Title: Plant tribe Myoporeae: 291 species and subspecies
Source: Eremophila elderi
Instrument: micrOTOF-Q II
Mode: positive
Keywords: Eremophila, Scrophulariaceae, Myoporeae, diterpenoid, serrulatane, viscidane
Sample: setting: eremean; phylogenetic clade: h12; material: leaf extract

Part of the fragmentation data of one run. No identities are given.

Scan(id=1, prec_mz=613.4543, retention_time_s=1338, peak_list=[(93.071, 22.9), (95.083, 29.9), (109.102, 23.9), (123.117, 22.6), (135.113, 20.8), (137.127, 22.2), (159.126, 18.8), (188.079, 22.9), (259.201, 31.2), (261.229, 31.6), (301.219, 19.4), (333.243, 36.1), (335.253, 100.0), (336.269, 18.4), (337.276, 30.6), (355.315, 19.4), (539.460, 18.8), (595.465, 35.8)])

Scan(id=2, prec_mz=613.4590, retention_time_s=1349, peak_list=[(81.069, 41.8), (109.100, 53.3), (123.118, 41.2), (135.115, 33.0), (149.133, 31.9), (179.131, 30.2), (217.191, 36.3), (233.204, 33.5), (260.198, 37.4), (261.218, 53.3), (335.256, 100.0), (337.270, 90.7), (374.302, 35.2), (384.346, 33.0), (491.380, 41.8), (522.448, 36.3), (595.469, 80.3), (596.501, 36.8)])

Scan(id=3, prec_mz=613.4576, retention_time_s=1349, peak_list=[(67.057, 16.5), (81.071, 21.0), (93.072, 16.8), (107.089, 31.4), (109.099, 31.7), (189.123, 16.8), (259.202, 25.2), (261.219, 21.3), (283.202, 23.0), (286.219, 16.8), (311.148, 29.4), (335.256, 100.0), (353.245, 20.4), (355.269, 17.8), (403.359, 16.8), (543.411, 25.9), (593.511, 19.4), (595.469, 30.4)])

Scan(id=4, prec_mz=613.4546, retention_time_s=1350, peak_list=[(81.066, 55.6), (109.102, 46.4), (123.121, 53.1), (135.115, 41.8), (147.108, 50.0), (161.138, 32.1), (241.180, 28.1), (259.200, 37.2), (261.220, 44.9), (262.233, 35.7), (279.237, 30.1), (295.225, 34.2), (333.244, 55.1), (335.258, 100.0), (335.347, 32.7), (337.270, 32.1), (529.392, 32.7), (595.456, 62.7)])

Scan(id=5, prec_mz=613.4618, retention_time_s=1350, peak_list=[(97.098, 18.8), (109.106, 29.3), (134.104, 26.6), (161.126, 17.3), (179.098, 21.3), (203.176, 19.1), (259.213, 23.2), (261.219, 27.8), (333.239, 37.7), (335.260, 100.0), (336.293, 24.1), (337.279, 34.6), (498.390, 17.9), (532.464, 21.6), (544.429, 17.9), (595.472, 39.8), (596.471, 21.6), (597.481, 27.5)])

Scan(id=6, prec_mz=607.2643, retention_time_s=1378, peak_list=[(71.044, 83.8), (109.127, 100.0), (169.117, 93.5), (253.194, 80.6)])

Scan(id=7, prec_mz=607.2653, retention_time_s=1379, peak_list=[(461.246, 51.9), (489.861, 51.0), (547.267, 100.0)])

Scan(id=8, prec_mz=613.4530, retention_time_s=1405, peak_list=[(109.102, 27.5), (133.111, 38.2), (135.117, 46.1), (163.142, 56.2), (173.128, 34.8), (259.207, 66.8), (261.225, 54.5), (300.184, 36.0), (327.258, 28.1), (333.241, 65.7), (335.261, 100.0), (336.254, 55.0), (349.298, 39.3), (407.259, 32.0), (489.348, 46.6), (595.462, 64.6)])

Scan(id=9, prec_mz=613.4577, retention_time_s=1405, peak_list=[(67.052, 27.9), (95.083, 37.0), (109.100, 33.6), (121.121, 23.0), (133.102, 27.9), (135.118, 35.5), (147.112, 32.8), (163.146, 26.0), (261.218, 46.1), (299.198, 26.8), (333.246, 31.3), (335.259, 100.0), (336.261, 40.8), (337.273, 49.8), (359.225, 20.0), (411.354, 29.8), (595.470, 40.8), (596.460, 34.0)])

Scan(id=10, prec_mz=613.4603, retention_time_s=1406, peak_list=[(95.083, 65.9), (109.101, 45.0), (119.094, 31.8), (121.102, 42.8), (163.142, 30.5), (239.168, 30.0), (241.188, 39.1), (259.203, 87.3), (261.226, 58.2), (333.243, 55.9), (335.251, 100.0), (336.263, 30.5), (337.274, 69.6), (353.255, 37.3), (503.358, 38.7), (517.396, 34.6), (595.463, 64.1), (596.494, 31.8)])

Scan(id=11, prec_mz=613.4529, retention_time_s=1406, peak_list=[(95.087, 44.4), (109.098, 79.9), (121.099, 40.2), (173.128, 43.5), (181.157, 35.1), (241.182, 36.0), (259.205, 65.5), (261.218, 77.6), (315.230, 36.5), (321.265, 37.9), (333.244, 95.9), (335.262, 100.0), (336.260, 50.5), (337.269, 54.2), (338.293, 29.4), (489.372, 36.5), (521.423, 33.7), (595.458, 53.8)])

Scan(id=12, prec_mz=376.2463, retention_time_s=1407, peak_list=[(199.154, 33.3), (209.128, 58.2), (292.200, 52.7), (293.185, 96.4), (302.182, 100.0), (303.212, 29.7)])
